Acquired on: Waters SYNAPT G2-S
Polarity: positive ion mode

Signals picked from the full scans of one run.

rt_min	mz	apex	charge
0.08	208.940	3.4e2	-
0.10	413.268	2.8e2	-
0.10	199.176	2.4e2	-
0.11	258.884	3.5e2	-
0.12	184.879	2.6e2	-
0.12	183.109	2.7e2	-
0.13	191.138	5.1e2	-
0.13	214.914	4.3e2	-
0.13	209.924	4.1e2	-
0.13	192.943	6.0e2	-
0.13	179.059	2.9e2	-
0.13	130.960	4.4e2	-
0.13	217.855	4.1e2	-
0.14	114.959	3.4e2	-
0.14	84.952	5.4e2	-
0.14	284.237	3.1e2	-
0.14	208.938	2.4e2	-
0.15	201.883	3.7e2	-
0.15	246.858	2.8e2	-
0.16	98.954	6.1e2	-
0.16	167.910	3.0e2	-
0.16	301.077	3.6e2	-
0.16	193.926	2.8e2	-
0.17	301.074	4.6e2	-
0.17	213.884	2.6e2	-
0.18	262.857	2.4e2	-
0.19	149.017	4.1e2	-
0.19	234.860	2.5e2	-
0.20	184.882	2.7e2	-
0.20	218.925	2.4e2	-
0.21	199.176	2.5e2	-
0.21	281.100	2.5e2	-
0.21	156.035	2.5e2	-
0.23	217.855	2.5e2	-
0.24	262.856	2.4e2	-
0.24	209.924	3.5e2	-
0.24	111.962	2.6e2	-
0.25	268.909	6.2e2	-
0.25	200.141	2.9e2	-
0.25	429.247	3.0e2	-
0.25	392.822	2.4e2	-
0.26	194.112	3.5e2	-
0.26	102.006	2.4e2	-
0.26	112.949	3.7e2	-
0.26	104.001	3.0e2	-
0.27	241.881	2.5e2	-
0.27	118.079	2.4e2	-
0.28	201.880	2.5e2	-
0.28	192.154	2.4e2	-
0.28	192.936	3.0e2	-
0.30	191.140	3.1e2	-
0.30	262.859	2.6e2	-
0.33	230.886	5.0e2	-
0.33	241.880	4.6e2	-
0.34	246.859	3.0e2	-
0.34	191.138	5.0e2	-
0.35	171.142	3.7e2	-
0.35	217.856	3.6e2	-
0.35	137.958	2.9e2	-
0.36	89.933	3.4e2	-
0.36	100.950	2.5e2	-
0.36	192.938	2.4e2	-
0.37	307.859	3.6e2	-
0.37	139.982	3.6e2	-
0.37	262.857	2.5e2	-
0.37	301.075	3.8e2	-
0.37	183.107	2.8e2	-
0.40	170.972	2.3e2	-
0.41	156.036	3.2e2	-
0.42	293.108	2.4e2	-
0.42	258.884	3.2e2	-
0.42	136.925	2.8e2	-
0.42	200.140	3.0e2	-
0.43	104.002	3.3e2	-
0.43	130.959	3.2e2	-
0.43	184.879	2.7e2	-
0.43	230.885	4.9e2	-
0.44	192.154	2.4e2	-
0.44	268.907	3.6e2	-
0.45	262.857	2.5e2	-
0.45	84.952	6.1e2	-
0.46	301.075	4.3e2	-
0.46	100.949	2.9e2	-
0.46	191.138	4.1e2	-
0.47	268.912	2.4e2	-
0.47	279.863	3.6e2	-
0.47	392.820	2.6e2	-
0.48	258.883	3.5e2	-
0.48	192.941	3.4e2	-
0.50	181.927	2.4e2	-
0.50	126.979	2.4e2	-
0.51	217.854	2.7e2	-
0.53	126.964	2.7e2	-
0.54	209.923	2.7e2	-
0.54	193.926	2.5e2	-
0.54	218.925	2.8e2	-
0.55	170.972	2.8e2	-
0.57	413.273	2.7e2	-
0.57	194.112	2.3e2	-
0.58	112.949	2.4e2	-
